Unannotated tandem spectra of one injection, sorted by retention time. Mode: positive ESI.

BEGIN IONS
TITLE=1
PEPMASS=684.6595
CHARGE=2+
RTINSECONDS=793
698.1035 25
697.9904 24
648.6363 92
646.6434 30
445.4440 25
401.3520 25
397.5889 22
385.3306 100
384.3938 55
384.3252 68
383.3895 88
382.3869 52
366.3646 28
272.6653 22
266.6579 24
117.0699 27
105.0697 41
100.1118 42
END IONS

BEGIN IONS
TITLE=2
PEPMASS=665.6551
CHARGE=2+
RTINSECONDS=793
647.6450 80
642.2462 17
420.3308 16
419.7444 15
401.3522 16
384.3251 47
383.4006 84
381.3820 86
366.3717 24
364.3558 30
312.5930 14
127.9397 15
126.2567 18
117.1382 24
117.0698 17
105.0700 24
100.1122 100
93.9611 15
END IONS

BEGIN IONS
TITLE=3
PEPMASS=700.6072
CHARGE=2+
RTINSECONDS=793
409.6389 33
385.3292 100
384.3267 85
383.3110 58
371.6109 37
217.7713 36
148.4812 31
144.0903 35
131.0852 37
128.1459 30
105.0697 86
92.9107 29
91.9915 72
76.6560 30
73.4428 35
66.8792 26
END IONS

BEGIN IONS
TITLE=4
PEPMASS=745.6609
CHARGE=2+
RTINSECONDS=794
665.5898 19
664.5844 14
611.7097 13
538.2344 12
482.9390 13
410.2996 13
402.3543 14
401.3526 36
385.3277 34
384.3254 100
383.3136 30
355.2970 12
345.2508 13
288.5830 14
238.0532 15
145.1002 13
131.0855 17
105.0700 35
END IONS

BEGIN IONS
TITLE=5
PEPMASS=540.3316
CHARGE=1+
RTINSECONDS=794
224.6285 100
82.0964 79
77.9583 78
66.3660 69
65.5643 67
52.1847 73
51.8852 76
END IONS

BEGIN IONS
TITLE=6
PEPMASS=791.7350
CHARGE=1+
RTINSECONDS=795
483.2775 4
301.6867 3
247.8988 3
225.9404 4
194.0356 3
111.0917 100
93.9160 3
73.9885 3
END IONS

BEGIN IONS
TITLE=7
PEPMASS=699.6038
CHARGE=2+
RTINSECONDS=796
643.5953 12
483.0133 12
401.3513 31
400.3193 19
399.3364 38
384.3254 100
382.3104 49
225.6867 11
145.1016 14
143.0851 13
131.0854 19
130.9093 11
127.1460 10
122.0962 14
105.0695 49
103.0383 11
67.0541 11
67.0213 10
END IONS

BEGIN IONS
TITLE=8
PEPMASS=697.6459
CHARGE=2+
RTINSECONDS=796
661.6208 53
643.6102 29
622.8538 19
495.8676 18
461.3918 19
416.4548 17
397.3790 74
383.2031 20
381.3822 90
379.3683 45
155.3365 16
117.1387 26
100.1121 100
89.9431 14
88.3685 18
68.0931 14
63.3003 14
62.0789 14
END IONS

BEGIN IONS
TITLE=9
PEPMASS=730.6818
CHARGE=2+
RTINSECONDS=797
667.6103 7
473.6363 3
403.3664 22
401.3532 24
386.3414 100
384.3254 66
355.2998 7
264.8490 3
225.6692 3
193.6513 3
145.1012 6
131.0856 11
122.0965 6
117.0702 10
116.2035 3
105.0698 41
99.0809 3
59.0493 9
END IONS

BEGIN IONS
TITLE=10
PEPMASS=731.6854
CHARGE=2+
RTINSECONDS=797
404.3711 36
403.3658 15
402.3540 29
401.3533 20
387.3444 98
386.3405 100
385.3280 71
384.3247 43
291.8964 13
260.9893 13
196.9795 12
190.9106 11
167.0742 11
131.0854 16
122.0960 17
106.0728 20
105.0698 56
59.0494 14
END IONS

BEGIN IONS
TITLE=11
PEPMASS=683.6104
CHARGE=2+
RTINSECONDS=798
647.6353 100
401.3515 19
384.3254 59
383.3906 64
382.3865 94
381.3827 38
366.3663 14
365.3609 20
364.3569 9
355.2980 10
145.1010 3
131.0855 10
117.1386 13
117.0698 10
105.0700 14
101.1152 20
100.1120 59
95.0851 3
END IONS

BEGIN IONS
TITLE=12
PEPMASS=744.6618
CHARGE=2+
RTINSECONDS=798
717.4973 12
681.6001 13
663.5757 21
559.9587 13
417.3470 20
401.3532 53
400.3199 19
399.3352 35
384.3253 100
382.3085 26
365.2849 11
355.2986 11
143.8175 10
131.0853 24
117.0697 20
107.1296 11
105.0698 53
69.1691 10
END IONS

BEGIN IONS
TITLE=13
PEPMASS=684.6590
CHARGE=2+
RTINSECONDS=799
648.6357 85
402.3531 35
401.3495 23
385.3289 100
384.3925 22
384.3248 77
383.3891 72
382.3859 47
381.3860 18
366.3633 14
365.3600 17
356.3039 14
355.3529 17
131.0852 27
117.0695 31
105.0698 48
102.9706 17
100.1121 45
END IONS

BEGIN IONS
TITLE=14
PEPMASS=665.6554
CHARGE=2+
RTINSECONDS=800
647.6406 67
401.3535 14
384.3274 97
383.3990 100
381.3848 97
366.3751 19
364.3571 20
355.3000 21
182.6160 14
145.1015 22
131.0857 33
117.1392 25
117.0697 41
105.0700 46
100.1121 99
91.9918 16
74.2341 14
60.3742 14
END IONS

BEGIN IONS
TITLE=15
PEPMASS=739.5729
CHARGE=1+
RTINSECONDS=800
739.5719 100
482.9441 30
391.3352 28
359.7910 28
144.0068 30
END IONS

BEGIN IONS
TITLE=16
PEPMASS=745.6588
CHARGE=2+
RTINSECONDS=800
665.5936 18
429.2637 7
402.3573 8
401.3562 43
385.3293 11
384.3258 100
383.3118 9
354.6738 7
350.4741 7
187.1483 7
137.6681 7
131.0853 16
122.0963 8
121.2493 7
117.0698 12
105.0698 30
103.2160 6
91.9983 10
END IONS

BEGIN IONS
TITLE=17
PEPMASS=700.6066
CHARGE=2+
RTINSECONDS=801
605.7851 24
483.5174 22
385.3276 49
384.3233 100
325.0970 23
234.1040 24
215.3456 22
214.7830 23
182.4014 24
139.6228 22
138.5989 22
136.6588 18
113.4030 22
105.0698 82
78.4784 18
63.0993 20
53.7890 18
END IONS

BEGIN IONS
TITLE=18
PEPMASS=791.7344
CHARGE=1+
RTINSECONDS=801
651.1705 4
645.6186 4
396.0083 4
375.8699 3
207.1480 3
112.9688 4
111.0915 100
88.8995 3
END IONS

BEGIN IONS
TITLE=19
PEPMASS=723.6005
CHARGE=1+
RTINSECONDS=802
723.5999 100
557.4688 2
507.3052 2
355.3851 2
163.0902 2
112.1380 2
59.0493 2
54.0624 1
END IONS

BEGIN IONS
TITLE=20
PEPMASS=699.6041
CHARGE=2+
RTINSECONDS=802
417.3466 28
401.3522 29
400.3183 15
399.3358 34
384.3255 100
382.3094 44
275.8999 11
177.8607 10
171.5835 10
158.9407 10
133.3219 12
131.0854 30
122.0963 24
120.7440 10
117.0695 23
105.0699 81
103.1082 9
100.1119 14
END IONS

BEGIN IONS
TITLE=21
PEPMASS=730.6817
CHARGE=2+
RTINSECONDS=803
667.6029 8
557.0590 4
548.1766 4
403.3670 29
401.3533 27
386.3414 100
384.3257 64
367.2968 6
355.2986 7
203.9547 4
187.1482 6
164.1322 4
145.1011 6
131.0856 13
122.0964 7
117.0698 13
105.0698 46
74.0966 4
END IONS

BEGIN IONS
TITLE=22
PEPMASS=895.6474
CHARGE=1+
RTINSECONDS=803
384.3236 7
290.2669 4
195.0360 100
130.0310 5
116.9679 39
END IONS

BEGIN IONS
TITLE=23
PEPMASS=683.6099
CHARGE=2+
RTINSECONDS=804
647.6346 100
401.3509 17
384.3253 53
383.3900 59
382.3867 90
381.3835 39
366.3632 15
365.3598 19
364.3571 6
355.2999 4
145.1009 4
131.0856 13
118.1420 5
117.1386 14
117.0697 9
105.0698 16
101.1152 19
100.1120 62
END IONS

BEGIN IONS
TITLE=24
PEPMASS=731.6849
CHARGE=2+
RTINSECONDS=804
763.9772 11
404.3694 20
403.3648 15
402.3554 20
401.3529 20
387.3427 100
386.3412 79
385.3275 58
384.3239 63
356.3036 14
355.1496 12
131.0853 12
122.0965 10
109.8140 9
105.0695 53
103.0270 10
91.9915 11
59.0491 10
END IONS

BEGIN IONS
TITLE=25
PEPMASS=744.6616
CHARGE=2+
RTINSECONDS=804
681.5847 12
663.5763 25
586.6768 11
426.1017 12
417.3470 33
401.3532 46
400.3205 24
399.3348 15
384.3253 100
382.3102 23
355.3008 13
280.0983 10
272.1957 11
131.0853 18
126.4117 12
122.0963 19
117.0697 21
105.0698 66
END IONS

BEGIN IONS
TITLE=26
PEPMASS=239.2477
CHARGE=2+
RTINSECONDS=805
248.1761 3
239.2479 100
172.9945 3
157.1699 8
133.0858 3
112.0299 3
100.5006 3
91.4602 3
84.2582 3
79.3554 3
78.1892 2
63.0258 2
53.8555 2
53.7761 2
END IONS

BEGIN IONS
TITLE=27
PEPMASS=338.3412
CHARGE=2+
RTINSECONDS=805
338.3409 83
271.3591 5
256.2632 100
175.8370 5
174.3594 4
144.2426 5
142.2806 4
101.0596 5
100.4310 4
88.8886 4
END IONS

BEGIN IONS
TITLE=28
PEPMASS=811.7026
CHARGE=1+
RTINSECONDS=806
555.9493 1
500.2928 1
331.9540 1
312.0546 1
140.8320 2
111.0916 100
70.0651 2
END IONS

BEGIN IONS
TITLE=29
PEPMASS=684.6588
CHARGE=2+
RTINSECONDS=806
648.6366 100
402.3538 26
401.3510 22
385.3285 80
384.3923 34
384.3271 48
383.3903 85
382.3867 77
381.3827 35
366.3626 18
365.3607 18
131.0850 22
117.1384 11
117.0699 25
105.0698 27
101.1154 29
100.1119 81
91.9904 12
END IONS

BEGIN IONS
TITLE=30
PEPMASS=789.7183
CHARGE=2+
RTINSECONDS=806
589.4250 12
401.3516 17
384.3255 19
246.0763 12
235.7746 10
152.7370 10
96.4941 11
89.1071 87
85.8093 10
72.0807 100
69.8326 9
60.4000 9
55.9181 10
END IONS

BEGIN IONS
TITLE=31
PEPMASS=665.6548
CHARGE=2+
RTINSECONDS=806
647.6434 61
485.2356 13
460.4561 12
384.3267 100
383.3988 79
381.3843 85
366.3725 28
364.3574 15
355.2948 18
347.0236 12
145.1009 22
131.0853 27
126.6095 12
117.1382 29
117.0694 29
105.0698 70
100.1120 70
95.0852 16
END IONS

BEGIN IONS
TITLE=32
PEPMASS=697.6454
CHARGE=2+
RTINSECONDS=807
661.6228 44
643.6138 44
624.8446 23
595.9637 23
592.6099 27
397.3765 55
381.3848 65
379.3676 64
339.9195 22
255.2032 24
245.1647 22
100.1122 100
91.3591 19
88.4254 19
77.4533 17
75.8085 18
68.2110 19
63.1016 18
END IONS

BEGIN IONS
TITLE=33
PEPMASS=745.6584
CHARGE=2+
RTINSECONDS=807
665.5958 18
460.5159 7
402.3553 9
401.3527 60
385.3316 14
384.3253 100
381.4469 6
367.3000 8
355.2977 8
273.2114 7
219.4308 6
131.0855 11
122.0965 7
117.0696 10
106.3889 6
105.0697 29
91.9924 8
78.2563 6
END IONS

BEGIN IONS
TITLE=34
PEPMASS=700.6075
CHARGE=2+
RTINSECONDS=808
402.3568 26
399.3284 20
385.3275 58
384.3246 51
289.9162 18
253.3257 22
250.4007 20
131.0855 25
117.0695 19
105.0698 100
103.0308 17
79.8718 17
51.4715 13
END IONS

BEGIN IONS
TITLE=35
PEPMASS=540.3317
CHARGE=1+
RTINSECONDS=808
489.1307 90
391.0900 100
363.2618 88
272.1994 96
62.9604 67
END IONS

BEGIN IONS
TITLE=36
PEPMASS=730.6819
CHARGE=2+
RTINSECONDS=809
756.7178 4
667.6069 5
537.2200 3
482.9483 4
407.7522 3
403.3665 25
401.3518 24
386.3409 100
384.3255 63
355.2994 9
187.1489 5
179.5455 3
131.0855 13
122.0963 11
117.0696 10
105.0698 47
87.6745 4
59.0491 5
END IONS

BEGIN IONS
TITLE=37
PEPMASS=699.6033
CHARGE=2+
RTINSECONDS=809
719.5171 10
696.2418 11
417.3466 38
401.3523 27
400.3201 26
399.3361 36
384.3251 100
382.3091 32
366.1405 10
337.7354 12
272.5685 11
189.2029 10
131.0854 18
122.0963 16
117.0695 15
105.0697 59
94.7863 11
62.5144 10
END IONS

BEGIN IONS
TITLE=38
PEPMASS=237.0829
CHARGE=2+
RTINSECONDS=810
255.7981 1
237.0821 3
195.0360 39
193.3701 1
152.9888 5
134.9785 12
118.9827 1
116.9678 100
91.9904 2
77.5802 1
61.1115 1
53.8191 1
END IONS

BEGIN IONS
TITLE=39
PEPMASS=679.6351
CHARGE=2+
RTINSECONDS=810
681.2460 19
661.6143 32
643.6183 41
397.3777 41
381.3840 100
380.3521 25
379.3676 45
364.3546 19
339.2131 18
127.9946 16
111.5890 16
100.1119 82
77.4999 15
68.0462 15
59.8493 14
53.3642 12
END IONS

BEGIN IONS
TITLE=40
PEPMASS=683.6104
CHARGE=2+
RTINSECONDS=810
647.6347 97
401.3518 14
384.3254 38
383.3900 68
382.3866 100
381.3835 48
366.3630 17
365.3607 23
364.3558 12
355.2979 6
131.0854 8
118.1417 5
117.1385 16
117.0695 7
105.0697 11
101.1152 19
100.1120 71
83.0855 5
END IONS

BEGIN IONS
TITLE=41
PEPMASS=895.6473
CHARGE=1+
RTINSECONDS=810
461.4890 6
384.3226 6
244.1546 4
195.0359 100
116.9679 47
97.8730 4
67.9015 4
END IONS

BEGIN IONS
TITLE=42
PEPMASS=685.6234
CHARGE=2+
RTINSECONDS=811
649.6396 8
459.5547 6
403.3659 19
401.3520 18
386.3406 100
385.3288 13
384.3261 57
383.3905 7
382.3867 5
355.3005 11
310.4857 5
201.1640 6
145.1011 6
131.0853 16
122.0963 7
117.0697 11
105.0697 59
91.9912 6
END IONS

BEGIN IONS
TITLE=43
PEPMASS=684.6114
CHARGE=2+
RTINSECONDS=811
648.6377 100
402.3536 17
401.3523 15
385.3286 66
384.3907 30
384.3253 46
383.3898 69
382.3863 68
381.3813 24
366.3631 17
365.3596 17
356.3010 10
131.0854 21
117.1385 14
117.0695 12
105.0699 22
101.1153 22
100.1121 58
END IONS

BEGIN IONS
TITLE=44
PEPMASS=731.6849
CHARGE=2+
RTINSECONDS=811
696.3554 13
402.3558 33
401.3508 26
387.3441 100
386.3401 63
385.3279 67
384.3224 57
200.2535 11
174.8716 11
172.5104 12
132.5786 12
122.0960 21
117.0702 12
105.0697 67
67.3034 9
65.4075 10
61.9243 10
59.0495 12
END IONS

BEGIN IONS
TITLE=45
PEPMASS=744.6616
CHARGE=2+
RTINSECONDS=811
681.5854 38
417.3461 31
401.3528 59
400.3204 23
399.3354 29
384.3252 100
382.3083 38
355.2964 19
272.5746 11
262.0851 10
220.9875 12
189.6174 11
145.1015 11
131.0853 26
122.0963 23
117.0699 18
105.0697 84
91.9915 19
END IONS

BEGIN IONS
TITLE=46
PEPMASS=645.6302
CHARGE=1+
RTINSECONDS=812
381.3836 84
356.2263 86
292.9270 100
259.7818 80
111.9361 68
102.9890 83
75.0398 75
70.0792 77
END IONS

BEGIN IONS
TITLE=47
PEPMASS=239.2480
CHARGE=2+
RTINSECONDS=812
239.2479 100
157.1696 10
143.6616 3
121.3378 3
117.9346 3
116.0585 2
89.0596 5
87.2205 2
60.2949 2
END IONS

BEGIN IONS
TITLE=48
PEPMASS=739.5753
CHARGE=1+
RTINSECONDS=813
739.5753 100
495.1971 26
355.1281 24
352.9665 23
79.0480 20
71.0632 20
59.0605 65
END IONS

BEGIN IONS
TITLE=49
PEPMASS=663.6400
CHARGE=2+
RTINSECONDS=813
645.6273 32
621.3807 13
495.2657 16
463.0093 12
433.4977 12
393.4636 12
381.3835 100
364.3572 28
117.1386 15
100.1121 67
66.6355 9
66.3577 10
54.3713 9
52.2378 9
51.6803 10
50.8304 9
END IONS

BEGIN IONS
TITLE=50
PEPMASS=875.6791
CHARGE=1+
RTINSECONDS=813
699.2531 13
645.6198 34
381.3832 37
268.2180 15
195.0353 100
116.9676 30
115.9211 14
END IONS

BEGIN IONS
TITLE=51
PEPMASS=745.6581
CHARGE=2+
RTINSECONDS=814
665.5966 17
652.5634 7
418.3516 9
401.3537 62
385.3289 16
384.3258 100
358.3667 6
355.2985 13
355.0479 7
274.3510 6
165.9293 6
137.6879 6
131.0853 11
122.0963 10
117.0694 11
105.0700 31
100.2797 6
59.0493 6
END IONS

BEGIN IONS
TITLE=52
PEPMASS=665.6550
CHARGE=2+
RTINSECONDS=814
647.6398 48
562.9602 11
548.3568 9
484.5416 9
407.9038 13
384.3266 100
383.3976 69
381.3849 65
366.3725 17
355.2975 18
145.1004 9
131.0855 36
121.1296 10
117.1384 20
117.0698 31
109.1018 9
105.0700 47
100.1119 66
END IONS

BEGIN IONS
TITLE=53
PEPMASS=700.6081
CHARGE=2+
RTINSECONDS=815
548.4428 24
385.3287 79
384.3270 100
383.3122 22
355.2986 19
248.4066 19
131.0856 28
122.0961 26
117.0697 20
112.3011 18
105.0698 66
75.9800 17
69.6893 16
67.9844 15
67.0084 16
64.6825 19
50.5385 15
END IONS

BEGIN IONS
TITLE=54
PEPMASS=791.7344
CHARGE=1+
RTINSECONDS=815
746.9803 2
588.2271 2
521.9979 2
504.8943 2
373.1968 2
278.8138 2
111.0916 100
100.0530 2
84.0240 2
72.0807 2
END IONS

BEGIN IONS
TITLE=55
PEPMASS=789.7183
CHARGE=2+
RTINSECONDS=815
384.3276 27
244.4093 12
214.0679 10
147.0727 11
137.4993 10
125.2050 9
122.3882 11
89.1072 64
72.0808 100
55.7184 9
END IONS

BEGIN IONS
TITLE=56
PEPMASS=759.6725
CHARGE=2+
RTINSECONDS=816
356.1317 11
347.1411 10
336.3144 11
309.3594 11
144.0762 10
90.2861 9
89.0223 9
84.0285 9
78.1182 9
69.7899 9
59.0606 100
55.8086 10
END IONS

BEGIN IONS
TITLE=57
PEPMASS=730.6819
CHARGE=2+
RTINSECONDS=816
667.6112 9
413.3600 3
407.5965 4
403.3663 30
401.3517 38
386.3411 100
384.3246 61
355.2980 9
328.8067 4
224.4682 3
187.1491 3
145.1024 4
131.0853 13
122.0963 5
117.0700 9
105.0697 45
91.9981 4
59.0494 6
END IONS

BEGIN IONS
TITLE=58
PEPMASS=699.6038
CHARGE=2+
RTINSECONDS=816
663.5843 15
659.5511 12
417.3464 51
401.3513 38
400.3163 20
399.3368 37
384.3256 100
382.3072 21
358.0699 10
331.6170 10
272.4568 10
258.5273 10
216.6358 11
206.1958 10
131.0852 26
122.0962 21
117.0697 11
105.0697 86
END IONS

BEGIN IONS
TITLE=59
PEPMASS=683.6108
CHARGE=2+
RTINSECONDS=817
647.6351 100
645.6248 5
401.3535 11
384.3250 37
383.3896 66
382.3865 96
381.3834 44
366.3634 15
365.3608 22
364.3565 11
355.2987 5
131.0851 9
118.1419 4
117.1384 13
117.0695 8
105.0697 10
101.1154 20
100.1120 65
END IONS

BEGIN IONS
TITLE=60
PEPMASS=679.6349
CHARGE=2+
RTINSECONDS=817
661.6219 35
643.6088 39
522.2587 16
397.3777 41
381.3845 100
379.3654 35
373.8202 15
364.3553 25
342.5973 15
340.6535 18
276.7376 15
235.3422 14
202.8888 14
158.5715 16
157.4019 14
134.8852 17
101.5115 14
100.1118 87
END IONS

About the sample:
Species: Homo sapiens
MS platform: Thermo Q Exactive Orbitrap
Genotype: wild type
Time: 24 hours
Material: lung cancer cells
Method: reversed phase C30, positive mode
Strain: A549
This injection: chromatography: Reversed phase; Phenomenex Kinetex C18 (150 x 2.1mm,2.6um)
Study: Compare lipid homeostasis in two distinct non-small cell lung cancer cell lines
